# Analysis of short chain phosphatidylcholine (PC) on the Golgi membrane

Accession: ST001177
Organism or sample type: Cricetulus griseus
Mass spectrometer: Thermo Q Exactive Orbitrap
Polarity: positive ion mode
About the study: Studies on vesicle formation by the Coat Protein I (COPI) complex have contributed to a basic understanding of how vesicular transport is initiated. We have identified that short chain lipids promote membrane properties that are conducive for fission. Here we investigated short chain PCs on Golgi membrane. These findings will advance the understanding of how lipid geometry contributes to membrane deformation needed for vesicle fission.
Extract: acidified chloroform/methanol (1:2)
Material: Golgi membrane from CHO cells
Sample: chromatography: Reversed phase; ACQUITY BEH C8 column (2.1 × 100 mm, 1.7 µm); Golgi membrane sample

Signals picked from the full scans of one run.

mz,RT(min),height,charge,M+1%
283.1457,8.26,9.5e5,1,17
521.2430,8.26,5.1e5,-,-
319.2245,8.26,3.4e5,1,19
575.2537,8.29,6.7e5,1,29
274.1800,8.37,3.9e5,1,19
521.2066,8.39,7.1e5,1,26
457.2576,8.41,1.4e6,1,33
536.3162,8.41,8.0e5,2,60
369.1696,8.41,4.0e5,1,25
330.3366,8.41,3.9e5,1,20
299.1406,8.43,1.4e6,1,15
537.2167,8.43,1.3e6,1,31
501.2532,8.43,1.3e6,1,30
532.2867,8.43,9.1e5,1,32
400.2610,8.43,5.7e5,1,28
582.2746,8.43,3.5e5,1,31
546.3110,8.46,3.5e5,1,24
342.2638,8.48,2.3e6,1,21
255.1589,8.48,1.4e6,1,16
504.2359,8.48,3.5e5,-,-
325.2372,8.51,4.7e6,1,22
370.2950,8.51,7.5e5,1,24
482.4053,8.51,4.6e5,1,28
241.2160,8.53,6.4e5,1,16
223.2055,8.53,5.4e5,1,17
503.2324,8.55,1.2e6,-,-
548.2903,8.55,3.5e5,1,25
331.1304,8.58,3.6e5,1,18
387.1928,8.60,4.2e6,1,19
335.2790,8.60,6.4e5,1,18
488.3134,8.60,6.1e5,1,29
502.3147,8.63,8.9e5,-,-
518.3219,8.63,4.2e5,1,29
339.2893,8.65,1.1e6,1,21
266.2113,8.65,7.4e5,1,17
321.2787,8.65,7.1e5,1,24
291.2528,8.67,6.3e5,1,16
466.3294,8.71,1.2e6,1,26
597.2380,8.71,1.1e6,1,34
646.2860,8.71,4.7e5,1,35
545.2431,8.71,4.7e5,1,28
642.2959,8.71,4.2e5,1,26
553.2117,8.74,2.5e6,1,29
497.1491,8.74,1.6e6,1,27
449.1489,8.74,1.5e6,1,22
598.2695,8.74,1.2e6,1,31
451.1649,8.76,7.4e5,1,21
564.2849,8.76,6.6e5,1,26
505.2362,8.76,3.9e5,1,30
561.2744,8.76,3.9e5,1,30
575.1936,8.76,3.6e5,1,34
570.2383,8.76,3.5e5,1,34
486.2852,8.78,4.6e5,1,26
463.2093,8.78,4.0e5,1,29
219.1014,8.80,4.3e5,-,-
536.2536,8.80,3.3e5,1,26
519.2274,8.82,1.0e6,1,32
332.3310,8.82,4.3e5,1,26
251.1769,8.85,4.1e5,-,-
501.3399,8.85,4.0e5,1,33
560.2901,8.85,3.9e5,1,22
515.2324,8.87,1.6e6,1,26
505.2219,8.87,3.8e5,-,-
302.2324,8.90,4.8e5,1,16
284.3310,8.92,2.2e6,1,22
565.2479,8.97,4.0e6,1,33
297.2423,8.97,1.2e6,1,17
610.3058,8.97,9.8e5,1,38
314.2687,8.97,9.3e5,1,18
587.2299,8.97,3.7e5,1,33
524.3218,8.97,3.3e5,1,30
522.3555,8.99,4.0e6,1,30
400.3419,9.06,2.2e6,1,25
493.0835,9.09,1.7e6,1,18
415.1911,9.09,1.4e6,1,23
359.2248,9.09,1.3e6,1,22
345.2091,9.11,1.0e6,1,19
413.1954,9.11,7.6e5,1,30
422.2932,9.14,1.4e6,1,23
480.3086,9.14,1.4e6,1,26
655.3162,9.14,8.7e5,-,-
788.4452,9.14,8.3e5,1,50
282.2506,9.14,4.2e5,-,-
502.2904,9.14,3.3e5,1,33
424.3628,9.16,1.4e6,1,24
468.3895,9.16,8.8e5,1,31
550.3869,9.16,7.8e5,-,-
512.4153,9.16,7.2e5,1,28
337.2280,9.16,5.1e5,-,-
758.3532,9.16,4.5e5,1,43
556.4413,9.16,4.4e5,-,-
286.3101,9.16,3.9e5,1,25
365.2235,9.16,3.5e5,-,-
407.3363,9.18,5.0e5,1,29
319.2841,9.18,4.5e5,1,22
562.3167,9.21,4.0e5,1,40
524.3357,9.21,3.4e5,1,31
321.2398,9.23,5.1e6,1,19
383.1483,9.23,3.3e6,1,25
249.1118,9.23,3.2e6,1,16
356.3520,9.23,2.0e6,-,-
281.2473,9.23,1.9e6,-,-
293.1016,9.23,1.2e6,1,16
344.3157,9.23,1.2e6,1,22
283.2629,9.23,1.1e6,1,20
363.3100,9.23,1.1e6,1,24
341.3048,9.23,1.0e6,-,-
263.2367,9.23,9.7e5,1,20
253.2523,9.23,8.8e5,-,-
323.2555,9.23,8.6e5,1,27
547.2795,9.23,4.4e5,1,32
285.2421,9.23,3.4e5,-,-
380.3366,9.25,1.1e6,1,21
297.2786,9.25,6.6e5,1,21
265.2523,9.25,6.5e5,-,-
419.1826,9.25,5.4e5,1,21
325.1431,9.25,5.3e5,1,26
337.2138,9.28,3.5e5,-,-
512.3946,9.30,2.5e6,1,33
400.3780,9.30,6.2e5,1,27
357.3554,9.30,4.9e5,1,15
245.2262,9.30,4.2e5,1,24
623.2535,9.33,2.3e6,1,33
640.2801,9.33,1.4e6,1,31
626.3006,9.33,1.2e6,1,36
480.3454,9.33,5.8e5,-,-
355.0697,9.33,5.2e5,1,28
225.0427,9.33,4.7e5,-,-
353.2233,9.33,3.6e5,1,25
299.0615,9.35,1.9e6,-,-
297.0823,9.35,1.2e6,-,-
223.0634,9.35,7.7e5,-,-
371.1011,9.35,7.5e5,1,30
281.0509,9.35,7.0e5,-,-
668.3112,9.35,7.0e5,1,31
603.2247,9.35,5.2e5,1,33
482.4051,9.35,3.9e5,1,28
300.0605,9.35,3.6e5,-,-
426.3576,9.37,2.3e6,1,29
656.3120,9.40,1.7e6,1,36
255.1588,9.40,8.2e5,1,16
356.2790,9.40,4.4e5,-,-
438.2979,9.40,4.3e5,-,-
661.2665,9.40,4.1e5,1,35
438.3789,9.40,3.4e5,1,30
621.2743,9.42,3.0e6,1,35
684.3428,9.42,1.1e6,1,44
336.3106,9.42,5.1e5,-,-
639.2848,9.42,3.3e5,-,-
510.3924,9.45,8.3e5,-,-
562.3056,9.47,3.0e6,1,29
522.3555,9.47,2.6e6,1,32
539.2298,9.47,6.4e5,1,28
325.1796,9.47,5.4e5,1,26
534.2728,9.47,5.2e5,1,30
482.3606,9.49,3.7e6,1,27
355.2030,9.49,1.2e6,1,21
578.3007,9.49,5.2e5,1,31
287.1404,9.49,3.6e5,-,-
555.2041,9.49,3.3e5,1,30
451.1645,9.52,1.6e6,1,20
449.1489,9.52,8.1e5,1,22
606.3321,9.52,5.7e5,1,31
669.2952,9.52,4.9e5,1,33
339.2526,9.52,3.9e5,1,23
341.1875,9.54,1.2e6,1,20
312.3259,9.54,7.3e5,1,24
349.3100,9.54,5.2e5,1,27
508.3763,9.59,1.6e6,1,29
270.2427,9.59,1.2e6,1,19
367.2394,9.59,5.9e5,1,28
480.3090,9.61,4.2e5,-,-
339.2083,9.64,7.2e5,1,25
275.2581,9.64,3.5e5,1,17
640.3485,9.66,3.1e6,1,42
480.3452,9.66,1.8e6,1,29
623.3220,9.66,1.0e6,1,38
372.3471,9.66,8.6e5,1,21
668.3798,9.66,7.3e5,1,40
354.3365,9.66,4.2e5,1,28
574.3061,9.66,3.6e5,1,26
386.3264,9.78,4.6e5,1,23
672.3068,9.83,1.9e6,1,33
700.3380,9.83,6.1e5,1,41
637.2696,9.83,5.8e5,1,32
465.2850,9.83,3.6e5,-,-
351.2507,9.86,4.3e5,-,-
438.2983,9.86,1.3e6,1,26
370.3315,9.86,8.7e5,1,26
573.2745,9.86,4.3e5,1,35
311.2944,9.87,4.2e6,1,22
557.2795,9.90,1.1e6,1,31
529.3573,9.95,3.5e5,-,-
430.9877,9.96,3.8e5,3,40
410.2570,9.96,3.5e5,1,17
645.4765,9.99,4.3e5,-,-
430.6531,10.01,4.2e5,-,-
698.3582,10.03,2.5e6,1,36
583.3244,10.03,7.1e5,1,26
691.2555,10.03,7.0e5,1,36
251.0466,10.03,6.9e5,1,13
239.1640,10.03,4.2e5,1,16
675.2823,10.05,1.1e6,1,36
259.2055,10.05,6.7e5,-,-
466.3162,10.05,6.2e5,1,28
267.2317,10.07,1.1e6,-,-
645.9782,10.07,3.7e5,1,16
526.3143,10.09,5.3e5,1,28
255.2316,10.10,2.8e6,1,19
219.2105,10.10,8.9e5,1,19
277.2137,10.10,4.6e5,1,17
237.2211,10.11,2.7e6,1,17
503.8870,10.14,3.9e6,2,65
309.2399,10.14,1.2e6,1,17
508.3764,10.14,9.5e5,1,32
340.3208,10.14,5.2e5,1,23
336.2602,10.16,8.7e5,3,70
629.3006,10.16,6.5e5,1,35
269.2473,10.18,4.2e6,1,19
542.3326,10.19,3.6e5,1,42
668.3116,10.24,1.3e6,1,24
645.2356,10.24,6.5e5,1,35
506.3607,10.26,5.8e5,1,30
369.1694,10.26,5.1e5,1,29
341.2110,10.26,4.3e5,1,20
353.2109,10.26,3.6e5,1,29
300.2895,10.29,2.9e6,1,19
626.3007,10.29,2.3e6,1,35
598.2694,10.29,2.1e6,1,34
603.2248,10.29,6.9e5,-,-
280.2633,10.29,3.6e5,-,-
530.2964,10.29,3.5e5,1,25
723.5880,10.31,3.3e6,1,49
695.4841,10.31,1.3e6,2,78
463.9917,10.31,8.2e5,3,81
531.2637,10.31,4.1e5,-,-
714.3530,10.36,1.8e6,1,38
691.2787,10.36,7.5e5,1,35
707.2511,10.36,6.6e5,1,35
381.2056,10.38,2.2e6,1,25
251.2367,10.38,6.1e5,1,19
322.2729,10.38,5.4e5,1,23
271.1455,10.38,4.9e5,1,17
327.2081,10.38,4.2e5,1,16
215.0830,10.38,4.0e5,-,-
273.1482,10.38,3.8e5,-,-
437.2898,10.41,4.2e5,1,24
481.8737,10.43,1.3e6,2,65
684.3063,10.43,9.0e5,1,37
610.3058,10.43,4.9e5,1,40
712.3374,10.43,4.7e5,1,36
510.3422,10.43,3.7e5,1,29
311.2574,10.43,3.4e5,1,25
255.1588,10.43,3.3e5,-,-
565.2479,10.45,2.7e6,1,34
495.8894,10.45,5.2e5,2,64
482.3109,10.45,3.8e5,1,30
526.4108,10.45,3.6e5,1,42
635.2898,10.48,8.2e5,1,40
464.3131,10.48,6.7e5,1,33
698.3580,10.50,2.7e6,1,39
675.2822,10.50,2.0e6,1,38
380.2766,10.50,7.0e5,-,-
691.2542,10.50,6.3e5,1,41
315.1588,10.50,5.1e5,1,22
406.2583,10.50,4.9e5,1,26
367.3202,10.50,3.7e5,-,-
383.2216,10.50,3.5e5,1,32
352.3205,10.50,3.5e5,1,27
358.3677,10.53,7.8e5,1,26
353.3031,10.53,4.6e5,-,-
323.2941,10.53,4.2e5,-,-
310.2737,10.53,3.6e5,1,26
540.4468,10.53,3.5e5,1,39
315.2323,10.55,7.2e5,1,23
293.2260,10.57,9.7e5,1,26
510.4154,10.57,3.4e5,1,27
369.5987,10.60,1.7e6,3,69
456.4044,10.60,1.5e6,1,32
363.2869,10.60,8.8e5,1,23
379.2838,10.60,5.6e5,1,22
379.3202,10.60,5.3e5,1,27
704.3193,10.60,3.9e5,1,41
332.2793,10.60,3.6e5,-,-
626.3005,10.62,2.7e6,1,35
598.2692,10.62,2.3e6,1,34
603.2245,10.62,1.2e6,1,30
668.3113,10.62,8.1e5,-,-
401.2661,10.62,5.9e5,-,-
598.4313,10.62,5.8e5,1,41
619.1986,10.62,4.6e5,1,30
345.2421,10.62,4.4e5,1,29
326.3778,10.62,4.1e5,-,-
496.4206,10.65,7.9e5,1,28
337.2347,10.65,7.7e5,1,24
520.3551,10.65,5.9e5,1,34
360.3105,10.65,5.5e5,-,-
259.1901,10.67,1.0e6,1,16
326.2686,10.67,5.2e5,1,21
442.3162,10.69,4.2e5,2,38
377.2661,10.69,3.5e5,1,33
623.3344,10.72,1.4e6,1,35
367.2265,10.74,6.6e5,1,27
256.2632,10.77,1.4e6,1,18
237.2211,10.77,1.1e6,1,17
272.2582,10.77,8.6e5,1,15
219.2105,10.77,4.1e5,-,-
255.2316,10.79,2.3e6,1,17
834.3380,10.79,3.3e5,1,43
686.3220,10.81,5.1e6,1,36
452.3944,10.81,1.5e6,1,25
707.2509,10.81,1.1e6,1,39
369.2422,10.81,6.5e5,1,28
714.3531,10.84,3.4e6,1,40
691.2775,10.84,2.5e6,1,36
253.2523,10.84,5.0e5,-,-
281.2473,10.86,2.0e6,1,19
684.3066,10.86,6.4e5,1,32
354.3000,10.89,3.0e6,2,47
371.2214,10.89,2.8e6,1,27
707.5933,10.89,1.4e6,1,48
388.2475,10.89,4.0e5,1,28
698.3223,10.89,3.7e5,-,-
340.2844,10.91,4.5e6,2,50
700.3378,10.91,2.0e6,1,42
677.2621,10.91,1.3e6,1,36
556.4209,10.91,8.8e5,1,34
679.5621,10.91,8.7e5,1,46
541.2844,10.91,7.1e5,1,30
430.3892,10.91,6.9e5,1,29
693.2355,10.91,4.6e5,1,30
637.2694,10.91,3.8e5,1,34
639.3208,10.93,2.6e6,1,36
365.2109,10.93,1.8e6,1,27
428.3733,10.93,1.0e6,-,-
315.1588,10.93,6.8e5,1,21
684.3787,10.93,6.0e5,1,40
489.2270,10.93,4.7e5,1,39
443.2557,10.93,4.4e5,1,33
639.2848,10.96,4.7e6,1,38
656.3115,10.96,1.7e6,1,35
684.3426,10.96,9.0e5,1,37
661.2667,10.96,5.9e5,1,41
595.2583,10.96,5.8e5,1,35
408.3685,10.98,1.3e6,1,23
312.2531,10.98,6.5e5,2,39
406.2587,10.98,3.3e5,1,25
326.3051,11.00,5.2e5,1,24
341.2109,11.03,1.5e6,1,28
363.3254,11.03,7.4e5,1,24
600.4470,11.03,7.0e5,1,40
441.4043,11.03,6.0e5,-,-
359.2214,11.05,1.8e6,1,24
381.3361,11.05,1.2e6,1,25
301.1432,11.10,1.2e6,1,20
387.1928,11.10,7.4e5,1,22
621.3105,11.10,4.3e5,1,40
499.3054,11.12,1.2e6,1,29
330.2637,11.12,5.7e5,-,-
319.1538,11.12,5.2e5,1,16
544.3630,11.12,4.7e5,1,34
335.2214,11.12,3.8e5,1,25
476.3011,11.12,3.3e5,-,-
397.2923,11.12,3.3e5,1,23
369.3057,11.15,7.4e5,2,52
355.2264,11.15,5.1e5,1,24
524.3713,11.17,3.3e6,1,32
651.2847,11.20,3.3e6,1,36
668.3113,11.20,2.2e6,1,34
543.2996,11.20,1.9e6,1,29
364.3417,11.20,1.1e6,1,18
696.3426,11.20,1.0e6,1,42
673.2663,11.20,7.7e5,1,36
374.3626,11.20,5.7e5,1,25
343.2266,11.20,5.7e5,-,-
588.3578,11.20,4.4e5,1,35
512.4309,11.20,3.7e5,1,31
623.2537,11.20,3.5e5,1,30
291.2527,11.20,3.4e5,-,-
382.3675,11.22,5.1e5,1,25
613.2325,11.22,3.8e5,1,34
642.4941,11.24,9.4e5,1,36
299.2578,11.29,2.6e6,1,22
446.3837,11.29,2.0e6,1,25
335.2554,11.29,1.7e6,1,24
506.3111,11.29,1.1e6,1,32
786.0606,11.29,1.0e6,1,20
358.3312,11.29,8.3e5,1,21
330.2999,11.29,6.2e5,1,23
597.2377,11.29,6.1e5,1,40
534.3424,11.29,5.4e5,1,32
253.2523,11.29,5.2e5,1,24
504.3074,11.29,5.0e5,1,26
762.9850,11.29,4.8e5,1,20
511.2667,11.29,3.5e5,1,34
245.2261,11.29,3.3e5,-,-
449.1487,11.32,7.5e5,1,21
420.3314,11.32,5.8e5,-,-
233.1534,11.32,3.8e5,-,-
372.3467,11.32,3.7e5,1,24
